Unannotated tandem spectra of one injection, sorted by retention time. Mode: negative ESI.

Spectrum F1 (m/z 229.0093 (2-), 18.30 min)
BEGIN PEAKS
60.935; 0.02
61.984; 0.01
67.294; 0.01
80.916; 0.35
92.995; 0.01
99.925; 0.05
100.925; 0.03
108.991; 0.01
125.872; 0.08
126.880; 0.01
142.992; 0.01
157.862; 0.02
178.993; 0.01
180.990; 0.02
181.008; 0.01
181.897; 0.06
182.827; 0.01
182.954; 0.02
185.058; 0.02
186.873; 0.02
188.996; 0.02
202.888; 0.02
204.884; 0.04
208.983; 0.01
209.003; 0.03
211.135; 0.01
229.010; 1.00
246.932; 0.01
END PEAKS

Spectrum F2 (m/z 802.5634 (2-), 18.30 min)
BEGIN PEAKS
60.934; 0.67
60.937; 0.77
64.243; 0.36
70.514; 0.38
80.465; 0.34
81.159; 0.37
81.978; 0.38
96.666; 0.34
255.233; 0.73
258.990; 0.47
279.235; 1.00
675.333; 0.43
701.621; 0.45
END PEAKS

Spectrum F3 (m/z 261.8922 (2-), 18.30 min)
BEGIN PEAKS
53.051; 0.02
60.615; 0.03
62.715; 0.02
69.776; 0.02
99.925; 0.05
104.748; 0.02
153.868; 0.04
160.842; 0.26
184.876; 0.05
184.915; 0.03
201.836; 0.05
202.887; 0.07
210.892; 0.09
218.032; 0.04
218.057; 0.08
219.845; 1.00
220.854; 0.10
223.840; 0.49
224.908; 0.07
225.800; 0.03
225.837; 0.07
228.903; 0.25
242.919; 0.20
243.809; 0.04
246.869; 0.42
261.893; 0.56
279.856; 0.12
END PEAKS

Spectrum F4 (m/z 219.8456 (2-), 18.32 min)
BEGIN PEAKS
129.867; 0.02
143.899; 0.01
158.886; 0.01
159.894; 0.01
160.842; 0.03
166.867; 0.01
184.876; 0.01
187.888; 0.01
201.835; 0.01
201.882; 0.01
202.887; 0.02
215.205; 0.02
219.846; 1.00
END PEAKS

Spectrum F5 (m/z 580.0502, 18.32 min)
BEGIN PEAKS
60.888; 0.01
60.933; 0.01
60.936; 0.01
215.131; 0.01
215.156; 0.01
215.190; 0.06
215.223; 0.01
215.250; 0.01
347.032; 0.01
367.035; 0.09
443.263; 0.01
491.047; 0.02
511.055; 0.01
540.038; 0.01
559.035; 0.02
560.042; 0.02
580.050; 1.00
END PEAKS

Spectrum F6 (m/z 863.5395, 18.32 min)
BEGIN PEAKS
60.931; 0.38
60.934; 0.74
79.098; 0.41
147.113; 0.41
167.053; 0.40
213.014; 1.00
261.014; 0.40
435.025; 0.44
702.621; 0.94
702.742; 0.56
END PEAKS

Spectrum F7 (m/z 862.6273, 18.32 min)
BEGIN PEAKS
90.871; 0.19
167.908; 0.18
170.042; 0.18
213.015; 0.52
219.071; 1.00
263.937; 0.20
310.714; 0.19
385.088; 0.20
548.914; 0.20
720.811; 0.23
END PEAKS

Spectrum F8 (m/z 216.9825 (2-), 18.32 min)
BEGIN PEAKS
61.987; 0.19
68.994; 0.05
80.915; 0.03
116.928; 0.03
124.890; 0.04
125.872; 0.09
126.873; 0.06
127.870; 1.00
128.877; 0.07
133.044; 0.03
140.899; 0.08
145.026; 0.20
155.887; 0.06
156.894; 0.17
157.863; 0.03
159.860; 0.29
170.886; 0.12
172.867; 0.03
172.992; 0.40
176.618; 0.02
181.897; 0.05
184.858; 0.09
184.890; 0.07
188.895; 0.03
189.016; 0.03
197.004; 0.04
216.986; 0.73
219.065; 0.09
END PEAKS

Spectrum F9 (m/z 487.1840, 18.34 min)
BEGIN PEAKS
73.040; 0.68
85.040; 0.08
173.058; 0.07
218.948; 0.13
254.152; 0.03
259.107; 1.00
487.184; 0.90
END PEAKS

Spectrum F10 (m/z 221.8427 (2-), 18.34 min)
BEGIN PEAKS
145.899; 0.01
161.895; 0.01
162.839; 0.04
176.837; 0.02
184.876; 0.01
186.873; 0.01
201.880; 0.01
202.887; 0.01
203.832; 0.02
203.876; 0.01
204.883; 0.01
218.952; 0.01
219.846; 0.01
221.843; 1.00
END PEAKS

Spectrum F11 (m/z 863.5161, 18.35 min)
BEGIN PEAKS
213.015; 0.31
216.796; 1.00
274.740; 0.10
344.348; 0.11
635.307; 0.11
END PEAKS

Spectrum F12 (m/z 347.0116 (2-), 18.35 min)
BEGIN PEAKS
60.633; 0.04
99.925; 0.03
110.925; 0.02
186.016; 0.02
189.104; 0.04
217.623; 0.14
278.985; 0.03
286.993; 0.04
306.998; 0.09
327.007; 0.29
347.012; 1.00
END PEAKS

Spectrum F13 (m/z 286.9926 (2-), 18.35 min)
BEGIN PEAKS
52.868; 0.02
53.886; 0.02
55.543; 0.02
59.024; 0.05
60.632; 0.04
62.658; 0.02
73.040; 0.03
97.182; 0.02
117.473; 0.02
157.390; 0.02
171.007; 0.02
216.991; 0.05
217.601; 0.14
218.986; 0.04
226.993; 0.04
236.996; 0.06
266.985; 0.17
286.993; 1.00
301.660; 0.03
END PEAKS

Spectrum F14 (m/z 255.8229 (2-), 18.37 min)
BEGIN PEAKS
219.846; 1.00
END PEAKS

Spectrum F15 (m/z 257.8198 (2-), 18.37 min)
BEGIN PEAKS
219.846; 0.48
221.843; 1.00
257.820; 0.02
END PEAKS

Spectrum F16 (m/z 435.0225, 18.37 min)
BEGIN PEAKS
152.995; 0.01
219.048; 0.02
327.008; 0.02
347.013; 0.02
367.017; 0.01
395.009; 0.01
415.016; 0.02
435.023; 1.00
END PEAKS

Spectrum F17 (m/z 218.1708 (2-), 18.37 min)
BEGIN PEAKS
60.934; 0.03
61.987; 0.06
127.870; 1.00
128.878; 0.07
158.892; 0.04
159.860; 0.29
170.987; 0.02
172.868; 0.02
172.883; 0.03
173.996; 0.02
174.990; 0.08
181.896; 0.05
198.982; 0.02
END PEAKS

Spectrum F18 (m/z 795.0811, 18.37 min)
BEGIN PEAKS
60.930; 0.53
285.003; 0.24
301.705; 0.53
308.121; 0.28
393.842; 0.27
399.319; 0.28
434.338; 0.24
702.100; 0.34
795.075; 1.00
END PEAKS

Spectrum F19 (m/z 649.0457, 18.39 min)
BEGIN PEAKS
60.935; 0.03
71.929; 0.01
213.015; 0.03
321.193; 0.01
327.006; 0.01
347.012; 0.02
367.018; 0.02
387.027; 0.02
434.024; 0.02
435.023; 0.21
575.510; 0.01
580.049; 0.02
629.040; 0.02
649.047; 1.00
END PEAKS

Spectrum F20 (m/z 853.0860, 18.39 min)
BEGIN PEAKS
60.933; 0.39
110.093; 0.22
243.262; 0.26
245.024; 0.22
273.829; 0.21
702.782; 0.44
744.423; 0.28
853.087; 1.00
END PEAKS

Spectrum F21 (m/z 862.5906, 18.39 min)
BEGIN PEAKS
60.940; 0.71
63.993; 0.29
66.923; 0.35
213.016; 0.78
246.133; 0.37
305.178; 0.34
711.065; 1.00
END PEAKS

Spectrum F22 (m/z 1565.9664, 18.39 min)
BEGIN PEAKS
109.745; 0.33
151.097; 0.41
155.774; 0.36
221.607; 0.36
253.453; 0.40
301.649; 0.49
337.641; 0.40
362.621; 0.38
709.576; 1.00
1211.691; 0.44
END PEAKS

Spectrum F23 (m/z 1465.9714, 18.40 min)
BEGIN PEAKS
182.959; 0.33
331.894; 0.38
361.064; 0.42
372.233; 0.38
709.595; 1.00
925.448; 0.48
1354.957; 0.54
END PEAKS

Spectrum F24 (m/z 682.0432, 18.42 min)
BEGIN PEAKS
60.934; 0.05
60.937; 0.03
143.011; 0.21
167.961; 0.03
213.015; 0.29
229.010; 0.06
239.012; 0.04
286.055; 0.03
391.810; 0.03
407.030; 0.04
453.034; 1.00
464.212; 0.03
650.054; 0.11
682.042; 0.43
END PEAKS

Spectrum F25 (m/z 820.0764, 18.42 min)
BEGIN PEAKS
61.950; 0.07
215.990; 1.00
741.499; 0.10
820.082; 0.72
END PEAKS

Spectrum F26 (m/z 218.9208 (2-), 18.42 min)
BEGIN PEAKS
60.574; 0.18
61.987; 0.69
127.870; 0.18
128.870; 0.21
129.867; 0.68
142.897; 0.23
157.885; 0.19
158.893; 0.34
159.894; 0.27
160.842; 0.65
170.988; 0.21
172.883; 0.28
174.989; 1.00
175.037; 0.25
178.992; 0.20
184.876; 0.32
190.992; 0.18
198.981; 0.52
198.999; 0.31
201.835; 0.68
201.880; 0.17
202.887; 0.33
237.857; 0.17
END PEAKS

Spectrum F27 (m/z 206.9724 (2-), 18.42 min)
BEGIN PEAKS
75.002; 0.05
99.925; 0.02
118.992; 0.49
125.873; 0.25
126.873; 0.03
127.870; 0.47
157.862; 0.06
159.860; 0.12
162.839; 0.18
162.982; 1.00
163.846; 0.21
164.895; 0.11
166.992; 0.02
174.861; 0.12
178.992; 0.02
206.972; 0.26
219.338; 0.03
END PEAKS

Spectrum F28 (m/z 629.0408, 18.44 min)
BEGIN PEAKS
82.049; 0.02
84.079; 0.01
147.974; 0.01
178.836; 0.01
217.026; 0.03
217.053; 0.07
609.036; 0.03
629.040; 1.00
END PEAKS

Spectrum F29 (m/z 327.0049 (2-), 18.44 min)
BEGIN PEAKS
58.352; 0.01
71.856; 0.01
77.584; 0.02
92.000; 0.01
103.531; 0.02
103.601; 0.02
121.710; 0.01
127.010; 0.01
141.560; 0.02
219.008; 0.06
219.034; 0.03
266.990; 0.02
286.992; 0.09
303.179; 0.02
307.001; 0.23
327.006; 1.00
END PEAKS

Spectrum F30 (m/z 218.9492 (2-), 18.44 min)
BEGIN PEAKS
60.707; 0.19
61.987; 0.47
127.869; 0.29
129.867; 0.62
142.897; 0.16
158.892; 0.36
159.893; 0.26
160.842; 0.63
161.858; 0.18
170.988; 0.26
172.883; 0.21
174.990; 1.00
175.037; 0.24
178.992; 0.23
184.877; 0.25
190.993; 0.19
198.982; 0.33
199.000; 0.29
201.835; 0.75
201.880; 0.23
202.887; 0.22
216.424; 0.74
END PEAKS

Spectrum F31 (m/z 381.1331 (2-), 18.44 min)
BEGIN PEAKS
52.748; 0.02
60.866; 0.06
82.966; 0.02
99.590; 0.02
110.990; 0.02
116.592; 0.02
137.472; 0.02
154.053; 0.11
208.075; 0.10
212.371; 0.02
215.264; 0.30
237.930; 0.02
240.065; 0.07
263.320; 0.02
340.985; 0.09
360.998; 0.03
381.134; 1.00
END PEAKS

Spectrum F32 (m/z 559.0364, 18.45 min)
BEGIN PEAKS
88.074; 0.02
159.938; 0.02
197.913; 0.01
197.933; 0.02
215.261; 0.24
343.661; 0.02
559.036; 1.00
END PEAKS

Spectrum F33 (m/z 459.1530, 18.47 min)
BEGIN PEAKS
245.091; 1.00
459.152; 0.29
END PEAKS

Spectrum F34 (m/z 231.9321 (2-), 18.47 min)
BEGIN PEAKS
84.938; 0.23
85.946; 0.08
99.925; 1.00
100.933; 0.40
113.941; 0.09
115.920; 0.53
116.928; 0.46
127.870; 0.61
128.877; 0.08
128.928; 0.08
129.936; 0.32
141.936; 0.09
142.944; 0.26
143.951; 0.46
144.923; 0.25
147.946; 0.12
157.931; 0.14
159.859; 0.19
160.046; 0.06
175.941; 0.90
181.898; 0.30
186.873; 0.08
186.934; 0.46
187.942; 0.60
204.883; 0.12
218.924; 0.12
219.089; 0.09
219.114; 0.09
END PEAKS

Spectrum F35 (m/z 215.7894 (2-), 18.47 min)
BEGIN PEAKS
61.987; 0.03
125.873; 1.00
126.880; 0.07
157.863; 0.27
170.871; 0.04
END PEAKS

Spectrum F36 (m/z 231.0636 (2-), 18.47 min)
BEGIN PEAKS
60.650; 0.04
84.938; 0.05
99.925; 0.19
100.933; 0.11
115.920; 0.16
116.928; 0.09
127.869; 0.18
129.936; 0.07
140.960; 0.16
142.943; 0.08
143.951; 0.11
144.923; 0.06
147.061; 0.05
156.955; 0.17
159.042; 0.49
167.067; 0.28
175.942; 0.25
181.897; 0.10
182.898; 0.04
182.988; 0.04
184.950; 0.70
186.934; 0.10
187.074; 0.12
187.942; 0.17
190.992; 0.07
210.999; 0.09
217.306; 0.17
231.064; 1.00
END PEAKS

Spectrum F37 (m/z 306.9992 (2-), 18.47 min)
BEGIN PEAKS
60.649; 0.04
130.983; 0.04
144.322; 0.02
158.978; 0.03
161.841; 0.02
214.927; 0.04
217.295; 0.14
266.986; 0.07
286.992; 0.27
301.706; 0.05
306.999; 1.00
322.712; 0.02
END PEAKS

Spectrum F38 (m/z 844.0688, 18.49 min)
BEGIN PEAKS
78.007; 0.63
95.130; 0.69
465.784; 0.75
596.759; 1.00
END PEAKS

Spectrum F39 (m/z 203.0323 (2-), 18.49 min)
BEGIN PEAKS
123.877; 0.04
159.042; 1.00
160.046; 0.03
160.892; 0.13
161.894; 0.03
166.833; 0.02
203.032; 0.34
221.843; 0.05
END PEAKS

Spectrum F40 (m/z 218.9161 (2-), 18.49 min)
BEGIN PEAKS
60.613; 0.18
61.987; 0.51
127.869; 0.35
128.870; 0.19
129.866; 0.68
142.898; 0.14
143.899; 0.16
157.884; 0.19
158.892; 0.25
159.893; 0.25
160.842; 0.63
161.857; 0.18
166.866; 0.14
170.987; 0.18
172.883; 0.37
174.989; 1.00
175.038; 0.24
184.876; 0.31
198.982; 0.31
199.000; 0.26
201.835; 0.67
201.881; 0.20
202.887; 0.17
END PEAKS

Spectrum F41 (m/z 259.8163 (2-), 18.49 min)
BEGIN PEAKS
217.850; 0.03
218.760; 0.05
221.843; 1.00
223.840; 0.62
259.816; 0.02
END PEAKS

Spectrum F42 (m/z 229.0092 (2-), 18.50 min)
BEGIN PEAKS
60.589; 0.01
80.916; 0.32
92.995; 0.02
99.925; 0.04
100.925; 0.03
120.896; 0.01
125.873; 0.08
142.992; 0.01
145.809; 0.01
157.863; 0.02
161.002; 0.02
181.007; 0.01
181.898; 0.08
182.828; 0.01
182.954; 0.02
184.877; 0.01
184.923; 0.01
185.058; 0.02
186.873; 0.02
188.997; 0.02
202.888; 0.02
204.884; 0.03
209.004; 0.02
211.134; 0.01
218.739; 0.03
218.765; 0.01
229.010; 1.00
246.931; 0.02
END PEAKS

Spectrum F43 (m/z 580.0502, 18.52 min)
BEGIN PEAKS
60.888; 0.01
60.944; 0.01
65.006; 0.01
94.018; 0.01
189.053; 0.01
215.147; 0.01
215.178; 0.05
215.214; 0.02
347.030; 0.01
366.039; 0.01
367.036; 0.08
471.025; 0.01
491.049; 0.02
559.033; 0.01
560.043; 0.02
580.051; 1.00
END PEAKS

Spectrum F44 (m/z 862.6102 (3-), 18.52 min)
BEGIN PEAKS
708.098; 1.00
END PEAKS

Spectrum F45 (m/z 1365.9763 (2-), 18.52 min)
BEGIN PEAKS
121.818; 0.36
125.842; 0.36
169.873; 0.33
211.256; 0.41
297.172; 0.39
301.654; 0.96
702.896; 1.00
874.464; 0.42
1026.022; 0.40
1074.043; 0.41
END PEAKS

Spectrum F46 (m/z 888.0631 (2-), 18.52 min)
BEGIN PEAKS
83.336; 0.52
200.488; 0.54
702.857; 1.00
END PEAKS

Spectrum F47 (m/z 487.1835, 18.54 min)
BEGIN PEAKS
73.040; 0.76
85.040; 0.07
163.928; 0.03
173.058; 0.09
218.950; 0.14
259.107; 1.00
487.184; 0.68
END PEAKS

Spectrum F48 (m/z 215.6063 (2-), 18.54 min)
BEGIN PEAKS
122.894; 0.02
125.872; 1.00
126.880; 0.07
157.863; 0.28
170.870; 0.04
182.859; 0.04
END PEAKS

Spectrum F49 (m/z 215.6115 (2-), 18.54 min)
BEGIN PEAKS
61.987; 0.02
122.893; 0.03
125.873; 1.00
126.880; 0.08
157.863; 0.24
170.870; 0.04
182.860; 0.04
194.988; 0.03
219.098; 0.02
END PEAKS

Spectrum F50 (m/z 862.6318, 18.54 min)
BEGIN PEAKS
60.931; 1.00
82.972; 0.36
182.780; 0.33
213.015; 0.55
301.710; 0.72
410.929; 0.35
472.155; 0.32
701.520; 0.72
END PEAKS

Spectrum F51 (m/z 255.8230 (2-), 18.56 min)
BEGIN PEAKS
219.846; 1.00
END PEAKS

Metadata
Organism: Danio rerio
MS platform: Thermo Q Exactive HF-X Orbitrap
Preparation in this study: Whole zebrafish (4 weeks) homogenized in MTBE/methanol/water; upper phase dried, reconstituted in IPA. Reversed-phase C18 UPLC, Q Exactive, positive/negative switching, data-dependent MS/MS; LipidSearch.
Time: 4 weeks
Genotype: tango2 mutant
Method: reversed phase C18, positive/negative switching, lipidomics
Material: muscle
This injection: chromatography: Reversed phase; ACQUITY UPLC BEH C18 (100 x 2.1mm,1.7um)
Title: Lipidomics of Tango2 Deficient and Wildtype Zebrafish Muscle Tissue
